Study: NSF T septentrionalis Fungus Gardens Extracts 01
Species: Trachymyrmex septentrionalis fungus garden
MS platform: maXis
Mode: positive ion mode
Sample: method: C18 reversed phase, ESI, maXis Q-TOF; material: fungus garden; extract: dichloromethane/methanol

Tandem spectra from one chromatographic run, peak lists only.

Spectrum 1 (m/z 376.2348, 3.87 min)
MID-SIZE PEAKS: 175.1178, 185.1016, 241.1904, 252.1158, 259.1436, 285.1916, 329.2214 | BIG PEAKS: 216.1379, 244.1326, 302.2193

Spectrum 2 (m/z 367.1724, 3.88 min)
MID-SIZE PEAKS: 215.0806, 226.0948, 239.1221, 243.0897, 248.0503, 306.1741, 348.8529, 349.1568 | BIG PEAKS: 305.1685, 367.1716

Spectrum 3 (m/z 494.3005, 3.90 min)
MID-SIZE PEAKS: 175.1407, 217.1182, 233.0084, 245.1169, 251.0656, 389.1483, 422.1677, 467.2431 | BIG PEAKS: 231.0146, 466.2389

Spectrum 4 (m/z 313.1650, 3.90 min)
SMALL PEAKS: 183.0804, 191.0888, 239.1253, 254.1062, 260.8834, 279.1434, 295.1755, 297.1458 | MID-SIZE PEAKS: 214.0915 | BIG PEAKS: 213.0909

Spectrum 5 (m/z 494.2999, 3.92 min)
MID-SIZE PEAKS: 214.0913, 221.0793, 232.0147, 243.0943, 251.0620, 407.1610, 467.2430 | BIG PEAKS: 231.0140, 312.1896, 466.2290

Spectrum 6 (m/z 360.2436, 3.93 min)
SMALL PEAKS: 347.0804 | MID-SIZE PEAKS: 175.1262, 185.0984, 211.1111, 225.0937, 258.1168, 259.1489, 263.1358 | BIG PEAKS: 233.1622, 302.2216

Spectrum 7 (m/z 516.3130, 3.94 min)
SMALL PEAKS: 205.0626, 426.1032 | MID-SIZE PEAKS: 178.0624, 234.0636, 283.0975, 288.0448, 289.0398 | BIG PEAKS: 231.0155, 287.0428, 424.1013

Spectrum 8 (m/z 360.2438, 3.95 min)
MID-SIZE PEAKS: 175.1200, 185.1001, 213.0870, 241.1888, 261.1654, 271.1765, 285.1950, 311.1429 | BIG PEAKS: 233.1638, 302.2173

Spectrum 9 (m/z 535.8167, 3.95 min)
MID-SIZE PEAKS: 231.0136, 288.0452, 289.0421, 313.1967, 415.0609, 424.1020, 463.1255 | BIG PEAKS: 213.0914, 287.0451, 312.1965

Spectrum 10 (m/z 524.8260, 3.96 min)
SMALL PEAKS: 205.1235 | MID-SIZE PEAKS: 213.0908, 277.0609, 313.1976, 370.6834, 376.2302, 424.4725, 463.1226, 481.2495 | BIG PEAKS: 312.1948

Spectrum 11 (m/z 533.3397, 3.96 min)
SMALL PEAKS: 370.1354, 425.1061 | MID-SIZE PEAKS: 213.0916, 231.0153, 287.0437, 305.0656, 313.1975, 424.1043, 463.1232 | BIG PEAKS: 312.1992

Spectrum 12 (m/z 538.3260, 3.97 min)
MID-SIZE PEAKS: 246.0762, 287.0462, 464.1214, 485.2744 | BIG PEAKS: 213.0907, 312.1940, 313.2071, 425.1035, 535.2935, 535.7992

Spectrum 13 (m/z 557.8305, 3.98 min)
MID-SIZE PEAKS: 446.1546, 525.2751 | BIG PEAKS: 177.1124, 287.1400, 309.1827, 312.1976, 406.9050, 435.2225, 466.2383, 479.2325

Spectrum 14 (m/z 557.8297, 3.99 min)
MID-SIZE PEAKS: 197.0279, 283.1713, 323.0861, 415.3003, 438.1040, 456.9805, 474.8399, 483.1698, 523.3010 | BIG PEAKS: 177.1112

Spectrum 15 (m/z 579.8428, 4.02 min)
BIG PEAKS: 166.0883, 177.1118, 221.1398, 283.1807, 309.1970, 419.2303, 437.2406, 479.2628, 498.1367, 525.2822

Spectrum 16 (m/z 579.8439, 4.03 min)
BIG PEAKS: 221.1405, 277.1445, 325.6560, 326.2155, 327.2074, 369.1810, 399.6576, 538.7158, 562.1414, 576.3376

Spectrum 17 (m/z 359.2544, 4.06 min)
SMALL PEAKS: 189.1345, 234.1659, 241.1898, 311.1474 | MID-SIZE PEAKS: 199.1187, 261.1593, 299.2061, 302.2180, 316.2339 | BIG PEAKS: 233.1642

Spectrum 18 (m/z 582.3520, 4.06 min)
SMALL PEAKS: 264.1451, 367.1956, 370.0815, 392.0795, 432.1766, 433.2403, 552.2545, 580.2105 | MID-SIZE PEAKS: 304.1231 | BIG PEAKS: 303.1199

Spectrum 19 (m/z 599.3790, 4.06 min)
MID-SIZE PEAKS: 404.1107, 506.6871, 536.3556 | BIG PEAKS: 177.1126, 221.1496, 245.1238, 263.1299, 303.1174, 319.1064, 391.2037

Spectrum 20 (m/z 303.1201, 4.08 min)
SMALL PEAKS: 213.0959, 227.0960, 230.0947, 231.1086, 239.1137, 242.1209, 260.1053, 286.2183 | MID-SIZE PEAKS: 241.1153 | BIG PEAKS: 303.1174

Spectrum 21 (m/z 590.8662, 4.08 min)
MID-SIZE PEAKS: 203.0672, 213.0904, 294.1090, 300.1123, 304.1248, 312.1236, 313.1943, 317.1365, 588.3200 | BIG PEAKS: 303.1177

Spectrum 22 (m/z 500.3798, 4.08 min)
MID-SIZE PEAKS: 185.1690, 271.1847, 331.1282, 344.1413, 388.2525, 420.1620 | BIG PEAKS: 213.1602, 270.1804, 303.1195, 343.1332

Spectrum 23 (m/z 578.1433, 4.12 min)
SMALL PEAKS: 208.0034, 218.0384, 220.0628, 303.1274, 321.1450, 424.0723, 546.1788, 549.1986 | MID-SIZE PEAKS: 192.0624 | BIG PEAKS: 248.0533

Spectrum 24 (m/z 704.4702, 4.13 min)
SMALL PEAKS: 261.1940, 290.1914, 303.2014, 371.2295, 476.5587 | MID-SIZE PEAKS: 289.1916, 403.2744, 530.3784 | BIG PEAKS: 402.2752, 529.3763

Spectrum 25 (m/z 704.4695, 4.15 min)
SMALL PEAKS: 261.1971, 303.2010, 374.2872, 403.2787, 404.2792, 426.1637 | MID-SIZE PEAKS: 289.1918, 529.3726, 530.3734 | BIG PEAKS: 402.2751

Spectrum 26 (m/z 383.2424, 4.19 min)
MID-SIZE PEAKS: 189.1351, 199.1205, 225.0870, 299.2153, 317.2328, 331.1379, 332.1357, 383.2367 | BIG PEAKS: 216.1367, 316.2367

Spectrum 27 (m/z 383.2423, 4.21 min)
MID-SIZE PEAKS: 225.0916, 252.1165, 299.2082, 300.1601, 309.1882, 383.2445 | BIG PEAKS: 189.1338, 216.1414, 244.1324, 316.2344

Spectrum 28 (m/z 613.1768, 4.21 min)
MID-SIZE PEAKS: 182.0476, 210.0392, 232.0692, 283.0906, 311.0697, 329.0751 | BIG PEAKS: 185.0679, 186.0553, 204.0656, 249.0871

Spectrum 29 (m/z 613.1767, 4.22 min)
MID-SIZE PEAKS: 182.0445, 185.0688, 311.0709 | BIG PEAKS: 186.0547, 203.0818, 204.0661, 210.0387, 249.0848, 283.0731, 329.0782

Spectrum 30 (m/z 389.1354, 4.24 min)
BIG PEAKS: 183.1056, 233.0267, 242.0993, 243.1012, 247.1768, 259.1418, 269.0866, 282.1064, 374.1565, 387.2354

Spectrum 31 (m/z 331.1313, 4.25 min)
MID-SIZE PEAKS: 181.0994, 197.0914, 199.1145, 207.0872, 208.0842, 209.0943, 217.1227, 227.1052, 331.1305 | BIG PEAKS: 237.0902

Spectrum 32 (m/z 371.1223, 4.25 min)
SMALL PEAKS: 251.1585, 307.1024 | MID-SIZE PEAKS: 182.0695, 197.0928, 198.1059, 227.1384, 276.1363, 339.2283 | BIG PEAKS: 225.0909, 338.2125

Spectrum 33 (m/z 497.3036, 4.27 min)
MID-SIZE PEAKS: 225.0899, 331.1350, 382.1241, 408.0995, 415.1615, 438.1768, 464.2083, 482.2336 | BIG PEAKS: 414.1577, 437.1748

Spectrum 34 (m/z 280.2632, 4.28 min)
SMALL PEAKS: 177.0409, 187.0724, 187.1079, 197.0923, 203.1025, 205.0858, 215.0824, 236.1532, 262.2436 | BIG PEAKS: 280.2656

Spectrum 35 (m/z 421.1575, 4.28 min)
SMALL PEAKS: 179.0877, 183.0767, 207.0825, 226.0939, 270.1470, 323.0782, 376.1043 | MID-SIZE PEAKS: 197.0952, 270.0582 | BIG PEAKS: 225.0908

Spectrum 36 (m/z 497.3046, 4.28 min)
SMALL PEAKS: 217.1210, 339.1033, 400.2571 | MID-SIZE PEAKS: 331.1271, 382.1349, 419.1607, 437.1662, 437.1952, 464.2031 | BIG PEAKS: 414.1537

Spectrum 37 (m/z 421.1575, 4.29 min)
SMALL PEAKS: 179.0834, 198.1012, 252.0469, 337.0905, 338.1061, 376.0989 | MID-SIZE PEAKS: 197.0954, 226.0950, 270.0586 | BIG PEAKS: 225.0905

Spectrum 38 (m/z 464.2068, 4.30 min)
SMALL PEAKS: 434.1991 | MID-SIZE PEAKS: 337.0886, 350.1015, 351.1070, 352.1164, 419.1682, 464.2051 | BIG PEAKS: 336.0839, 382.1275, 418.1644

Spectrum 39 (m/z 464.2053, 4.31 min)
SMALL PEAKS: 337.0913 | MID-SIZE PEAKS: 350.1035, 352.1141, 383.1313, 419.1699, 434.1976 | BIG PEAKS: 336.0882, 382.1256, 418.1615, 464.2035

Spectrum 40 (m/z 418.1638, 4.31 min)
SMALL PEAKS: 225.0916, 309.0949, 310.0971, 338.0976, 418.1651 | MID-SIZE PEAKS: 308.0912, 337.0909 | BIG PEAKS: 336.0864

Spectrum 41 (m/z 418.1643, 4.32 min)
SMALL PEAKS: 309.0936, 338.0922, 418.1638 | MID-SIZE PEAKS: 308.0916, 337.0890 | BIG PEAKS: 336.0861

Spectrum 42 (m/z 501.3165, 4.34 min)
MID-SIZE PEAKS: 233.1695, 253.1785, 284.1809, 305.1095, 317.0962, 488.2830 | BIG PEAKS: 295.1561, 374.2447, 375.2498, 487.2674

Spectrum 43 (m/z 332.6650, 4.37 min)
MID-SIZE PEAKS: 225.0896, 237.0887, 246.1348, 317.1588, 331.1383 | BIG PEAKS: 215.0844, 233.0941, 260.1360, 296.1458, 332.6637

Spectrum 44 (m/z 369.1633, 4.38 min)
SMALL PEAKS: 224.0591, 225.0884, 225.1802, 242.0652, 272.0516, 288.0698 | MID-SIZE PEAKS: 218.1552, 252.0492, 271.0624 | BIG PEAKS: 270.0598

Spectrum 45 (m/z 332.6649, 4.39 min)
MID-SIZE PEAKS: 188.0890, 195.1363, 210.0944, 212.1104, 220.1076, 237.0906 | BIG PEAKS: 215.0881, 313.1183, 331.1374, 332.6656

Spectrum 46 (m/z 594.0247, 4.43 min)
MID-SIZE PEAKS: 181.0470, 277.0811, 352.2499, 388.2552, 389.2792, 396.1019, 427.0666, 480.2133, 563.3781 | BIG PEAKS: 562.3685

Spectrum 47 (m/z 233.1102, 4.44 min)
SMALL PEAKS: 176.0574, 178.0995, 201.1163, 209.0959, 210.0536, 216.0804, 220.1049 | MID-SIZE PEAKS: 218.0965, 219.1027 | BIG PEAKS: 233.1094

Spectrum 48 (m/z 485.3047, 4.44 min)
MID-SIZE PEAKS: 185.1022, 245.1171, 261.1582, 261.1892, 288.2032, 405.0998, 437.1658, 455.2576, 465.2343 | BIG PEAKS: 374.2419

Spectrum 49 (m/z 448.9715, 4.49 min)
SMALL PEAKS: 237.0943, 237.9779 | MID-SIZE PEAKS: 213.0884, 223.0796, 225.0916, 233.1111, 313.1233, 332.1389 | BIG PEAKS: 235.9805, 331.1292

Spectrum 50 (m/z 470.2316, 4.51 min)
MID-SIZE PEAKS: 197.0941, 237.0889, 320.1336, 332.1348, 343.1275, 425.1785 | BIG PEAKS: 213.0916, 225.0925, 319.1336, 331.1310

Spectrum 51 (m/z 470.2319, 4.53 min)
MID-SIZE PEAKS: 239.2183, 317.1133, 319.1346, 425.1794, 431.1721 | BIG PEAKS: 213.0931, 225.0908, 265.0922, 331.1318, 343.1315

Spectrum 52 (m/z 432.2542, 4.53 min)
SMALL PEAKS: 226.0933, 229.1647, 249.1113, 284.1376, 333.1362 | MID-SIZE PEAKS: 214.0892, 220.1323, 225.0929, 388.2722 | BIG PEAKS: 213.0916

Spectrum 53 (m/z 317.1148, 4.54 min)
MID-SIZE PEAKS: 171.1156, 195.0558, 208.0945, 211.0529, 227.1052, 253.0971 | BIG PEAKS: 199.1124, 207.0926, 217.1196, 235.0898

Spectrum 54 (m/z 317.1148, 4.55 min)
MID-SIZE PEAKS: 175.0738, 193.0449, 209.0889, 245.1178, 253.0970 | BIG PEAKS: 171.1171, 199.1102, 207.0930, 217.1223, 235.0862

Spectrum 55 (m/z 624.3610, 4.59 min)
MID-SIZE PEAKS: 301.1371, 393.9704, 484.2814, 487.2552, 511.2876, 512.2767, 540.0015, 558.0163 | BIG PEAKS: 483.2846, 622.0325

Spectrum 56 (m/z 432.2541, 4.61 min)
SMALL PEAKS: 169.0985, 197.0941, 226.0951, 227.0994, 227.1657, 298.2056, 331.1261 | MID-SIZE PEAKS: 319.1335 | BIG PEAKS: 213.0930, 225.0920

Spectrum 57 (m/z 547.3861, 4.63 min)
MID-SIZE PEAKS: 194.0938, 261.1934, 290.1903, 292.0461, 307.1842, 420.2844, 436.1595, 544.2227 | BIG PEAKS: 289.1903, 402.2728

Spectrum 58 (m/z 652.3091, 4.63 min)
SMALL PEAKS: 208.0968, 316.1233, 376.2749, 461.2941, 616.3276, 617.3526, 618.3301, 624.3162, 650.2614 | BIG PEAKS: 652.3094

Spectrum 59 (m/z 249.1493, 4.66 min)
MID-SIZE PEAKS: 187.0509, 188.1099, 190.0871, 193.0699, 203.0439, 207.1828, 220.1186, 231.0819, 243.0910 | BIG PEAKS: 175.0778

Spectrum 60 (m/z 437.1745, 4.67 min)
MID-SIZE PEAKS: 223.0748, 224.0826, 238.1014, 329.1141, 338.2279, 343.1338 | BIG PEAKS: 225.0926, 331.1307, 419.1616, 437.1786
